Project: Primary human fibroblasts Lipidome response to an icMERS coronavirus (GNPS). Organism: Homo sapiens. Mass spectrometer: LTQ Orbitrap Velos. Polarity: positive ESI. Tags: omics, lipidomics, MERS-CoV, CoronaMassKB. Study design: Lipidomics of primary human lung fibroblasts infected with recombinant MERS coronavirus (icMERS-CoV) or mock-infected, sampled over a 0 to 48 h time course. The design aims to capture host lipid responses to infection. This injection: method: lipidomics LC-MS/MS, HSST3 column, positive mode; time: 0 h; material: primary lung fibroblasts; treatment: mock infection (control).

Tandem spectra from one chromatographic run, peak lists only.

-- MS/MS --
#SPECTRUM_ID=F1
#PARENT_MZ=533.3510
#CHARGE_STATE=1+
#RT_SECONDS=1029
m/z, intensité
255.3165, 7
389.4380, 7
390.3496, 7
391.3599, 14
392.3970, 24
403.2683, 7
413.3391, 7
435.3402, 20
441.3148, 11
445.4360, 10
457.3238, 14
469.6694, 7
473.3143, 22
475.3344, 16
477.2884, 11
487.4163, 11
489.4446, 7
497.4460, 12
515.4317, 100
516.4312, 76
524.3960, 12
525.0985, 9

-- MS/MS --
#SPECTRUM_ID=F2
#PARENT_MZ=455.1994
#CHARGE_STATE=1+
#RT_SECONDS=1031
m/z, intensité
267.2663, 14
297.2376, 9
323.3075, 9
325.2812, 14
351.2572, 15
367.3308, 13
381.3451, 12
391.4219, 7
392.4434, 9
395.2371, 28
397.3244, 13
409.4612, 18
410.3765, 9
411.3095, 10
419.2158, 10
420.3024, 7
423.2887, 18
436.7514, 17
437.3758, 100
438.4102, 45
439.2829, 9
447.0038, 15

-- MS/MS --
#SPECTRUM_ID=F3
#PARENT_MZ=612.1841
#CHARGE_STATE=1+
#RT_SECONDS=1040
m/z, intensité
149.0449, 24
167.0556, 9
221.0842, 27
222.0848, 8
223.0813, 12
239.0951, 16
240.0956, 6
241.0911, 6
281.0512, 10
283.0487, 10
285.0100, 25
286.0102, 11
287.0067, 22
299.0619, 20
300.0619, 7
301.0592, 15
355.0702, 65
356.0707, 38
357.0677, 100
402.9826, 12
417.0351, 16
420.9926, 10

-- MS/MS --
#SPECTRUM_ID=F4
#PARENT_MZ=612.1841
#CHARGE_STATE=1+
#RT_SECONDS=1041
m/z, intensité
221.1234, 5
281.1801, 4
283.1185, 4
355.1202, 54
356.1277, 35
357.1034, 100
373.2102, 7
579.1841, 15
594.4663, 8
595.2971, 11

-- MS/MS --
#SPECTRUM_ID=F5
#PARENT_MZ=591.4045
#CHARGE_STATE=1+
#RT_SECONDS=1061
m/z, intensité
531.5068, 5
533.3869, 100
573.4623, 13
574.4801, 56

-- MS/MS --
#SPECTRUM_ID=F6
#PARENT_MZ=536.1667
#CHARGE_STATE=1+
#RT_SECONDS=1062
m/z, intensité
149.0450, 49
167.0555, 16
221.0844, 11
223.0637, 9
239.0947, 6
281.0515, 57
299.0621, 100
326.9662, 5
341.0182, 8
344.9767, 20
359.0288, 15
415.0370, 44

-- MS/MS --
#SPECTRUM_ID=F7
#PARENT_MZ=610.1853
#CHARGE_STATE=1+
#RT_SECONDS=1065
m/z, intensité
149.0449, 45
167.0555, 16
221.0842, 49
225.0430, 7
239.0948, 31
266.9989, 11
268.9779, 4
281.0512, 28
285.0097, 100
299.0619, 48
344.9765, 16
355.0699, 80
400.9848, 24
415.0371, 7
418.9955, 18

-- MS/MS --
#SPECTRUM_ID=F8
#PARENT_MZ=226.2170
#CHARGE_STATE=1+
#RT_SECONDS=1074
m/z, intensité
100.1334, 33
122.1541, 5
124.0298, 4
126.1507, 9
138.1816, 9
141.1479, 25
142.1714, 4
150.1352, 39
166.0929, 62
168.1398, 11
169.1260, 16
181.2110, 5
183.1535, 5
184.1533, 26
191.1510, 12
192.1796, 7
198.2039, 6
208.1640, 100
209.2517, 47
210.0186, 4

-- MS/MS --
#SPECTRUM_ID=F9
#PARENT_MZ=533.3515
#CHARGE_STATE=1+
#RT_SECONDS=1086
m/z, intensité
403.4060, 17
419.2804, 11
421.3231, 15
429.2905, 8
445.4129, 12
446.4579, 10
457.4680, 18
459.3264, 13
470.2838, 9
473.3349, 35
474.5291, 11
475.5164, 35
477.3432, 42
487.3880, 11
497.5166, 15
498.4835, 10
501.4170, 16
514.3445, 16
515.4681, 100
516.4799, 68
524.4291, 13
525.1218, 9

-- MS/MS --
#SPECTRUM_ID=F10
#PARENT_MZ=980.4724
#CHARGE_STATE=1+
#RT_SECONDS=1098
m/z, intensité
227.1368, 13
429.1465, 5
493.2889, 100
503.3265, 6
511.4016, 28
737.4160, 6
777.5425, 80
795.4480, 81
796.3059, 4
842.3337, 8
849.3572, 8
895.4492, 7
908.2661, 4
922.6643, 5
961.9484, 6
962.8663, 12
963.6089, 16

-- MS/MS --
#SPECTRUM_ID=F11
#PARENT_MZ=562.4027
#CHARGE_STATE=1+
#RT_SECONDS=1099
m/z, intensité
281.2565, 17
282.2437, 11
418.2054, 4
419.3132, 5
450.4398, 6
499.5171, 5
502.2933, 7
504.4026, 11
518.3378, 9
525.6556, 4
526.6507, 7
527.3439, 11
530.3166, 8
544.2908, 35
545.3973, 62
550.6996, 4
553.5944, 100
554.7451, 7

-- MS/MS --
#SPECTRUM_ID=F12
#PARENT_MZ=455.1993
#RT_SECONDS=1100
m/z, intensité
211.1406, 8
295.2045, 8
315.2149, 22
323.3440, 13
325.1802, 13
333.2714, 10
335.2209, 8
337.2980, 8
341.2833, 7
367.2760, 7
381.3275, 14
395.2157, 51
397.3590, 15
399.3762, 15
409.4178, 14
410.7713, 9
419.4029, 21
420.3641, 9
436.4297, 20
437.3032, 100
438.3269, 43
439.1499, 7

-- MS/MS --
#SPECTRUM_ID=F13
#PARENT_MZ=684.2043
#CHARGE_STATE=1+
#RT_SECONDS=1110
m/z, intensité
149.0449, 29
167.0554, 9
171.1380, 8
184.0730, 5
221.0842, 29
223.0634, 6
225.0428, 29
239.0947, 19
281.0510, 10
285.0096, 22
299.0617, 18
341.0177, 48
355.0699, 48
359.0286, 100
400.9850, 11
418.9956, 7
429.0888, 23
475.0029, 5

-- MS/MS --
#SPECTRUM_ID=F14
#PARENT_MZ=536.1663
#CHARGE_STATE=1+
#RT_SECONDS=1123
m/z, intensité
149.0449, 49
167.0555, 17
221.0842, 10
223.0634, 10
239.0947, 6
281.0512, 58
299.0618, 100
326.9655, 4
341.0179, 8
344.9763, 21
359.0285, 17
415.0366, 45

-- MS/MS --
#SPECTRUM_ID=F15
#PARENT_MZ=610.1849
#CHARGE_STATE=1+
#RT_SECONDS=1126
m/z, intensité
149.0450, 46
167.0555, 15
221.0843, 48
225.0431, 8
239.0950, 32
266.9991, 11
281.0513, 27
285.0099, 100
299.0620, 49
344.9764, 16
355.0702, 80
400.9852, 22
415.0366, 5
418.9958, 18

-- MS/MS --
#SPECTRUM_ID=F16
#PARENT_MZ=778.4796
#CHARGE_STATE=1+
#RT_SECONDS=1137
m/z, intensité
156.9436, 74
229.1433, 20
271.0020, 100
343.2996, 6
385.1924, 19
403.2553, 5
457.3492, 10
459.3008, 5
573.4520, 6
593.6455, 10
615.4602, 7
687.4518, 10
729.4613, 99
760.5953, 8
761.6521, 13

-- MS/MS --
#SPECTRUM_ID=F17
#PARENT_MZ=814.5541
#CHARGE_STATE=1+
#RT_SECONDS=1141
m/z, intensité
255.1949, 29
629.7107, 34
796.7937, 6
797.6462, 100

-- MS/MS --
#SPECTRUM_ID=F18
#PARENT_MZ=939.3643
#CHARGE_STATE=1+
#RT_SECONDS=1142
m/z, intensité
246.1015, 1
375.1237, 1
390.1440, 1
391.1586, 1
392.1509, 8
393.1555, 2
407.1616, 12
408.1619, 1
411.1134, 1
422.1846, 2
636.2551, 1
637.2475, 1
638.2524, 4
639.2592, 1
653.2767, 1
834.3206, 1
922.3371, 7
923.3388, 5
924.3392, 2
925.3397, 1
939.3638, 100

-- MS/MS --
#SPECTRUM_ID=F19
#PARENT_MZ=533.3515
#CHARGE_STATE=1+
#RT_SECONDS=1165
m/z, intensité
255.1447, 8
385.3037, 6
391.3499, 9
392.3306, 55
420.3902, 6
421.4024, 6
431.4571, 7
445.2310, 6
459.3748, 8
473.4345, 29
475.4008, 17
484.9596, 6
487.5254, 11
489.5121, 11
497.5759, 12
501.4995, 12
503.2968, 15
514.3927, 10
515.4196, 100
516.4958, 27
522.4971, 5
524.9197, 35

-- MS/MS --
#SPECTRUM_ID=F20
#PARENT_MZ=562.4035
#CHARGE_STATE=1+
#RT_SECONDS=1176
m/z, intensité
363.1025, 14
432.4457, 12
450.3700, 13
457.3285, 12
468.4300, 11
475.2005, 26
477.1550, 12
480.0005, 11
499.3793, 12
502.4287, 25
503.2991, 32
504.3075, 19
513.4595, 12
516.4122, 12
525.4325, 11
526.5028, 32
527.4455, 38
531.6677, 16
543.6485, 14
544.5327, 100
545.4030, 69
551.0484, 21

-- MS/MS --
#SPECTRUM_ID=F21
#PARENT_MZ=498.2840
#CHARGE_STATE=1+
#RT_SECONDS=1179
m/z, intensité
184.1773, 8
437.2321, 8
441.2774, 100
442.2684, 75
479.4216, 20
480.4138, 44
481.4200, 6

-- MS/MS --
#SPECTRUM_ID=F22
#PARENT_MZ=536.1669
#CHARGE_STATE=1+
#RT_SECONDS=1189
m/z, intensité
149.0450, 49
167.0556, 16
221.0844, 10
223.0636, 10
239.0947, 7
281.0514, 56
299.0620, 100
326.9655, 4
341.0180, 8
344.9765, 22
359.0289, 17
415.0368, 46

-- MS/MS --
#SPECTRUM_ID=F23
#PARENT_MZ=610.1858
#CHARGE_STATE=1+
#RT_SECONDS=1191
m/z, intensité
149.0450, 16
167.0554, 5
221.0844, 24
239.0949, 16
281.0514, 12
285.0098, 28
299.0619, 21
344.9769, 5
355.0702, 100
400.9851, 10
415.0367, 9
418.9956, 7

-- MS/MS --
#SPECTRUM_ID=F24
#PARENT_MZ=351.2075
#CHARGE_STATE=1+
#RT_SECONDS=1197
m/z, intensité
109.1131, 4
229.2039, 10
239.1361, 77
251.1374, 8
252.1290, 7
291.2831, 6
293.3380, 6
295.2985, 7
305.3352, 4
307.2745, 5
315.3837, 8
332.4102, 5
333.3729, 100
334.3138, 13

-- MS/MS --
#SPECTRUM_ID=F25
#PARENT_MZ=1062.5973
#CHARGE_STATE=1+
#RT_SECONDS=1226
m/z, intensité
780.2678, 4
886.4497, 5
961.4218, 5
976.7396, 7
999.4860, 4
1002.9872, 6
1029.4463, 7
1030.8282, 5
1035.6532, 5
1043.4702, 5
1045.6018, 100

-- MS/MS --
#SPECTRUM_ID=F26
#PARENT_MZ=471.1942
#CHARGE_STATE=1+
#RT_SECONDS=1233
m/z, intensité
246.1683, 7
411.4026, 5
452.5174, 5
453.3773, 20
454.3191, 17
456.2400, 100
457.2864, 18

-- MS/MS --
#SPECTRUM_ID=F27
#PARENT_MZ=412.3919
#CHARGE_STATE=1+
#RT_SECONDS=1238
m/z, intensité
183.1436, 4
269.1030, 15
290.2475, 5
304.9348, 8
313.2616, 6
339.3454, 5
349.3781, 27
352.3153, 17
353.2893, 6
354.4198, 9
355.2558, 4
356.2614, 5
365.3932, 10
366.4146, 19
367.3770, 5
370.3073, 15
376.3139, 7
377.3498, 6
378.3811, 4
394.3619, 71
395.3110, 100
412.3923, 31

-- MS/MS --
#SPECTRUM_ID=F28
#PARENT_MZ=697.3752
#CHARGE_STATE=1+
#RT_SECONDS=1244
m/z, intensité
91.9737, 4
103.0391, 46
133.0862, 9
155.0705, 5
184.0727, 10
248.3006, 4
255.2319, 100
256.2359, 42
263.1218, 4
269.2469, 16
270.2498, 6
283.2629, 6
312.8997, 4
369.1831, 34
433.1546, 7
558.4667, 5
583.2538, 10
599.4959, 10
611.3281, 59
639.3211, 80

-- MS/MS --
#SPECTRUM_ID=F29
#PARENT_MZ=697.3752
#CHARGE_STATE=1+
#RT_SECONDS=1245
m/z, intensité
255.2111, 6
637.5101, 4
639.3818, 100
679.4353, 16
680.5756, 11

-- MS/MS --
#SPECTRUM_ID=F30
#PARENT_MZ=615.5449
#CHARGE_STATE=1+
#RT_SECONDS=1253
m/z, intensité
460.4556, 7
476.4880, 34
502.5048, 15
503.4921, 100
504.4895, 5

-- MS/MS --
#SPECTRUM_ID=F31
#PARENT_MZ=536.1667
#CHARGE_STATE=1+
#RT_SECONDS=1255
m/z, intensité
149.0451, 47
167.0556, 14
221.0844, 10
223.0637, 9
239.0950, 6
281.0516, 57
299.0623, 100
326.9657, 4
341.0182, 7
344.9769, 20
359.0291, 15
415.0371, 46

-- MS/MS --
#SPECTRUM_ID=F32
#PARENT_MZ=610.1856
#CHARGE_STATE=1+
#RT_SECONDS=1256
m/z, intensité
149.0451, 43
167.0556, 14
221.0845, 45
225.0430, 7
239.0950, 33
266.9992, 10
281.0515, 27
285.0099, 96
299.0621, 45
344.9769, 15
355.0703, 100
400.9853, 24
415.0374, 7
418.9959, 17
526.3648, 7

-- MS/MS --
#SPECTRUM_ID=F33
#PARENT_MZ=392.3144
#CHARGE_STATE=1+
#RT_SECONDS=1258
m/z, intensité
192.1803, 5
220.2202, 11
221.1908, 17
222.1974, 7
233.1774, 6
238.2280, 4
250.2086, 37
261.2289, 7
262.2083, 84
262.8839, 5
264.2016, 5
276.2459, 7
279.1683, 4
280.1439, 7
374.3612, 100
375.3169, 14

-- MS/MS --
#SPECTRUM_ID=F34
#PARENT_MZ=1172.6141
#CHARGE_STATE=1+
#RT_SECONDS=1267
m/z, intensité
653.0975, 31
794.8934, 26
820.4221, 51
823.1735, 26
831.6224, 33
834.5427, 45
846.5322, 37
899.8412, 48
932.5994, 72
961.3384, 31
1015.6552, 28
1059.5901, 46
1066.4744, 28
1075.2645, 26
1078.9210, 31
1098.4858, 38
1114.3827, 50
1115.9969, 42
1129.1625, 39
1137.7766, 64
1154.6914, 100
1155.9255, 48

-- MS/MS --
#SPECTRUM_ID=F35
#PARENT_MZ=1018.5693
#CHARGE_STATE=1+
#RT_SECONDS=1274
m/z, intensité
401.3998, 13
493.4185, 16
511.1887, 17
549.5065, 28
693.4034, 12
734.5115, 18
756.2739, 16
777.5270, 50
795.2363, 15
833.6608, 44
875.5786, 19
891.5848, 17
894.1626, 12
933.5872, 100
937.6292, 12
946.8369, 15
972.1532, 27
974.3945, 31
995.3303, 16
1000.9504, 41
1001.8402, 38
1010.4980, 18

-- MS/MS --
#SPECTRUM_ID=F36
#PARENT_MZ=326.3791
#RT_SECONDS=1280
m/z, intensité
284.2953, 2
298.3111, 44
326.3784, 100

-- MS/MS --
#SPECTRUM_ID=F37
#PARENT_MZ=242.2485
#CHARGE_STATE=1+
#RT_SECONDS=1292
m/z, intensité
130.1726, 5
136.1329, 7
151.1467, 4
188.1180, 6
189.2087, 16
192.0296, 9
206.2223, 33
207.2408, 50
212.2058, 8
224.2784, 100
225.2552, 70

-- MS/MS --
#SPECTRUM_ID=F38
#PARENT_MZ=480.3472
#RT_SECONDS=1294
m/z, intensité
181.0627, 10
184.0827, 16
240.1093, 12
339.3420, 30
367.3604, 5
417.3568, 4
419.4054, 5
420.2898, 11
421.2946, 6
422.3653, 8
434.4718, 6
444.3582, 8
445.4284, 6
461.4733, 8
462.3599, 100
463.3391, 87
471.9378, 11

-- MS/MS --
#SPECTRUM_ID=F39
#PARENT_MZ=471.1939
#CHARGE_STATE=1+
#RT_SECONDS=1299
m/z, intensité
246.1745, 4
411.2930, 6
415.3062, 4
453.4026, 14
454.3578, 10
456.2527, 100
457.2482, 24

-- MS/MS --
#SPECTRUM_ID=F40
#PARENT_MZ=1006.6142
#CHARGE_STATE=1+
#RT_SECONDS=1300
m/z, intensité
229.2262, 39
271.1298, 100
343.2221, 18
385.1118, 22
457.3215, 20
499.1789, 17
571.4980, 23
573.4231, 10
685.5643, 31
687.6758, 18
727.3569, 9
799.6422, 14
915.6337, 14
932.6272, 14
956.5823, 10
957.5624, 39
968.7078, 30
969.4962, 42
970.5404, 34
971.6890, 20
988.7288, 15
989.6973, 15

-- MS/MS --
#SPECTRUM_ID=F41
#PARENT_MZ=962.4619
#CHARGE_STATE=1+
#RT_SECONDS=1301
m/z, intensité
107.0494, 15
135.0804, 100
173.0958, 18
191.1066, 25
227.0832, 49
325.1784, 11
359.1388, 5
877.4117, 5

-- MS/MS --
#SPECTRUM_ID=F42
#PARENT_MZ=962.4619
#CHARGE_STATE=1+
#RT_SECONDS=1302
m/z, intensité
227.0300, 22
325.1670, 7
327.1215, 8
419.2706, 10
475.3298, 10
509.4037, 5
511.2548, 8
569.4495, 15
609.4630, 10
641.3890, 10
741.4504, 19
759.4185, 32
795.4768, 92
833.6652, 7
877.5089, 24
915.6772, 5
917.3416, 6
918.4828, 5
927.4476, 46
930.9496, 14
944.6146, 8
945.6155, 100

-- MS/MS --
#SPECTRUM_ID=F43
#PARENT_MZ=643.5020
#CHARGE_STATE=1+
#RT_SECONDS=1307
m/z, intensité
309.2795, 5
377.2539, 4
445.3167, 26
475.3144, 4
489.3793, 10
501.3794, 3
531.3768, 49
557.4417, 14
643.5021, 100

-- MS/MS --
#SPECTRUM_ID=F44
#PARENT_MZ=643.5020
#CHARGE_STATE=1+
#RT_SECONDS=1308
m/z, intensité
309.3422, 4
378.3163, 6
445.3761, 12
475.4372, 4
531.4708, 100
557.5210, 17
634.8412, 4
643.4932, 7

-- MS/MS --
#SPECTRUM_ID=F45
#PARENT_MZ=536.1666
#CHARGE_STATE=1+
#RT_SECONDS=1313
m/z, intensité
149.0450, 48
167.0555, 15
221.0844, 10
223.0637, 9
239.0948, 7
281.0515, 57
299.0621, 100
341.0179, 7
344.9767, 21
359.0289, 16
415.0369, 43

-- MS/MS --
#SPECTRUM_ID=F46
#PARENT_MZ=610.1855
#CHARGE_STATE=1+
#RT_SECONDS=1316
m/z, intensité
149.0450, 15
167.0556, 5
221.0844, 22
239.0950, 15
281.0515, 11
285.0099, 27
299.0620, 21
344.9764, 5
355.0703, 100
400.9850, 10
415.0370, 9
418.9959, 8

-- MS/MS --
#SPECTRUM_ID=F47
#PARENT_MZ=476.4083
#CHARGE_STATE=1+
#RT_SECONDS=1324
m/z, intensité
209.2138, 4
235.1709, 5
321.2984, 9
363.3502, 4
364.2980, 100
365.2352, 20
403.3387, 7
420.3408, 10
433.3138, 5
441.3462, 5
458.3639, 18
459.2945, 40
467.6537, 7

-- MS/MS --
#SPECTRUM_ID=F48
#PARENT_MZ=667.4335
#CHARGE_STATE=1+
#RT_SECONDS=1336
m/z, intensité
184.0412, 14
417.2539, 9
517.8362, 10
537.4482, 13
547.4230, 12
551.3160, 10
573.5598, 14
591.4232, 29
593.4376, 9
607.5134, 17
609.3994, 58
620.0099, 12
620.6511, 9
623.4177, 10
632.6033, 12
635.5296, 13
638.1804, 9
639.5416, 9
649.4233, 100
650.3818, 36
651.3773, 12
659.5849, 9

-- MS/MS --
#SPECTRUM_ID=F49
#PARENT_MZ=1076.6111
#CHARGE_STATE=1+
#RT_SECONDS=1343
m/z, intensité
283.2568, 92
377.4378, 16
599.6111, 14
710.0757, 14
727.6814, 18
793.1418, 22
815.1796, 13
877.7156, 25
886.2380, 15
901.2800, 13
926.6387, 27
956.5261, 23
991.6244, 98
992.3879, 13
1004.8021, 15
1013.7372, 15
1018.9774, 21
1040.8425, 24
1041.6777, 18
1057.5720, 14
1058.7845, 65
1059.8459, 100

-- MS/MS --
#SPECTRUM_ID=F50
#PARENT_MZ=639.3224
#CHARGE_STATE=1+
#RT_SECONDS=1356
m/z, intensité
369.2425, 12
583.3951, 28
611.4480, 100
621.4652, 6

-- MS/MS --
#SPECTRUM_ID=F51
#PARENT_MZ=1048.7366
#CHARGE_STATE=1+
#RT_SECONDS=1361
m/z, intensité
309.2719, 50
335.2406, 4
353.3228, 9
441.3765, 6
485.3947, 4
723.5996, 4
1031.7476, 100

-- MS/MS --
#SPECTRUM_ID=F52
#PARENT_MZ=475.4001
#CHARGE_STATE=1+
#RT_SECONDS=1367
m/z, intensité
321.3046, 25
363.3339, 100
364.3074, 5
403.4189, 10
419.3671, 6
457.4239, 6
460.4528, 22

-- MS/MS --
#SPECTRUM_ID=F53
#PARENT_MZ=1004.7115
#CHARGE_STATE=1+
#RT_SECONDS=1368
m/z, intensité
309.2635, 50
335.3286, 4
353.3984, 7
441.4572, 6
986.7883, 4
987.8199, 100

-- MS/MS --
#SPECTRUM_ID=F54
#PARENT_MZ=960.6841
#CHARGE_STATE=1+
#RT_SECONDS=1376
m/z, intensité
309.2744, 53
353.2900, 9
441.3498, 6
943.1011, 11
943.7948, 100

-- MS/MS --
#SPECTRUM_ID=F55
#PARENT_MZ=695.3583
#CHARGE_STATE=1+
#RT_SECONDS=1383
m/z, intensité
353.3177, 25
369.2957, 18
416.4168, 17
437.4332, 26
510.5791, 30
537.4615, 28
584.8646, 23
601.6443, 23
606.5166, 19
619.5301, 35
621.5671, 21
631.7459, 28
635.4982, 52
637.5691, 28
639.4479, 24
651.6522, 19
660.6508, 21
676.8028, 43
677.5551, 95
678.7048, 100
686.5795, 23
687.2045, 59

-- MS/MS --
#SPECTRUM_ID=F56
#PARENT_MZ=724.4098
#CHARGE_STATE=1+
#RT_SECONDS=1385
m/z, intensité
364.4418, 7
581.5498, 8
625.6055, 16
637.5474, 32
638.6167, 7
659.1936, 8
661.6707, 16
664.2518, 8
665.4840, 8
666.5304, 19
674.5604, 7
675.5978, 36
688.6982, 15
689.5381, 15
690.6012, 35
692.6283, 21
693.8256, 10
705.6125, 25
706.6064, 100
707.5414, 38
715.3195, 16
716.0435, 10

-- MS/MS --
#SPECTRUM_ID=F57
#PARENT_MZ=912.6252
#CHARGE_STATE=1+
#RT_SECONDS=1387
m/z, intensité
309.3314, 38
895.0991, 12
895.7631, 100

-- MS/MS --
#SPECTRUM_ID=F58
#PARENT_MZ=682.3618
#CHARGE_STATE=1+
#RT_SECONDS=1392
m/z, intensité
525.1803, 16
581.2428, 100
637.3052, 50

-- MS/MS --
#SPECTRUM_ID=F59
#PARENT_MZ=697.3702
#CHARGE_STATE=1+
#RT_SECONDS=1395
m/z, intensité
102.1278, 5
376.2609, 5
393.0872, 5
525.1879, 14
581.2428, 100
582.2496, 6
637.3054, 29
659.2902, 14

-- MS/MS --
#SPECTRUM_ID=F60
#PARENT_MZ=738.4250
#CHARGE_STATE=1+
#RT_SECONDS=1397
m/z, intensité
191.1326, 9
283.2326, 51
284.2363, 39
307.1631, 12
487.4235, 10
606.7081, 10
637.3833, 31
640.5892, 9
656.6846, 12
680.6790, 23
681.3776, 13
682.3329, 23
684.5568, 10
694.6969, 25
703.5062, 10
704.6566, 10
720.3679, 91
721.4299, 100
722.4073, 21
726.6888, 12
729.5059, 11
736.4297, 9
